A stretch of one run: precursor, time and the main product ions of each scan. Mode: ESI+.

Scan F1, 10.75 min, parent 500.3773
117.0910 100
115.0730 27
130.0666 22
358.2544 19
161.9596 17
371.1902 17
141.0996 16
100.1087 15
484.2550 15
138.0464 14
394.1254 14
241.1307 14
109.0552 12
137.1049 12

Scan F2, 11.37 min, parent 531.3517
235.1172 100
531.3504 34
110.0704 18
166.0580 6
513.3437 6
127.1115 5
207.1223 4
162.1002 4
217.1051 3
236.1200 3
138.0633 2
432.2778 2

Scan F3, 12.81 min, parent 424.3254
115.0736 100
120.0800 73
151.0843 39
117.0892 27
121.0086 23
201.1037 22
217.9181 21
152.0869 21
123.0435 19
157.1173 18
232.1003 17
236.0981 15
366.0166 14
195.0767 14

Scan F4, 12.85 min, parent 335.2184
121.0759 100
123.0774 72
137.0914 58
109.0660 58
149.0974 56
106.0731 54
200.0518 53
135.1055 51
176.1033 49
272.1077 46
118.8952 43
124.9407 41
117.0545 41
120.0433 35

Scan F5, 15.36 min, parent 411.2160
191.1156 100
267.1480 96
107.0848 70
209.0948 68
114.9625 66
319.2074 61
145.0994 55
163.0456 51
152.0704 47
100.0704 47
222.1863 46
261.1024 40
335.1823 37
140.9149 35

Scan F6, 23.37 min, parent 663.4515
495.2633 100
439.2007 49
551.3245 17
383.1388 14
496.2661 5
327.0742 3
440.2044 2

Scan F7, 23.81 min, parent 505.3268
505.3295 100
225.0865 42
251.0600 38
224.0715 30
222.1041 29
200.0762 27
211.0721 27
171.0723 27
281.0673 19
419.2866 18
196.0100 18
238.0586 18
333.3190 16
314.1175 15

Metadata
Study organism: Environmental
Mass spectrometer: Agilent 6545 LC/Q-TOF
Treatment: Dexamethasone
Medium: GAM medium
Data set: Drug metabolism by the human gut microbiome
